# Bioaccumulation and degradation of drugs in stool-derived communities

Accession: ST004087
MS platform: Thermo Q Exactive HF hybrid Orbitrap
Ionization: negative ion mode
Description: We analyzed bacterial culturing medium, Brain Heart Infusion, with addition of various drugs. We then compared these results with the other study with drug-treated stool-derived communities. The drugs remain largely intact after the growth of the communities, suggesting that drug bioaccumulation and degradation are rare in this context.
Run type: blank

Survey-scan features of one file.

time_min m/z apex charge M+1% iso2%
2.56 158.045 3.3e4 - - -
2.56 444.891 3.3e4 - - -
2.56 734.829 3.2e4 - - -
2.56 127.014 3.2e4 - - -
2.56 62.241 2.9e4 - - -
2.56 112.040 2.9e4 - - -
2.56 143.034 2.7e4 - - -
2.56 175.930 2.6e4 - - -
2.56 174.929 2.4e4 - - -
2.56 141.030 2.4e4 - - -
2.56 537.901 2.3e4 - - -
2.56 332.897 2.2e4 - - -
2.56 113.006 2.4e5 - - -
2.56 75.008 2.0e5 - - -
2.56 724.874 1.3e5 - - -
2.56 598.854 1.2e5 - - -
2.56 225.061 9.3e4 - - -
2.56 478.848 9.2e4 - - -
2.56 91.018 8.3e4 - - -
2.56 442.894 7.6e4 - - -
2.56 84.990 7.1e4 - - -
2.56 792.861 7.1e4 - - -
2.56 666.841 7.0e4 - - -
2.56 171.931 6.3e4 - - -
2.56 600.854 6.2e4 - - -
2.56 546.836 6.0e4 - - -
2.56 196.022 5.0e4 - - -
2.56 209.122 4.4e4 - - -
2.56 578.869 3.5e4 - - -
2.56 390.902 3.2e4 - - -
2.56 314.933 3.0e4 - - -
2.56 469.913 2.9e4 - - -
2.56 159.066 2.8e4 - - -
2.56 79.238 2.6e4 - - -
2.56 646.857 2.5e4 - - -
2.56 504.866 2.4e4 - - -
2.57 464.879 1.2e5 - - -
2.57 330.899 8.5e4 - - -
2.57 293.049 7.4e4 - - -
2.57 333.938 7.0e4 - - -
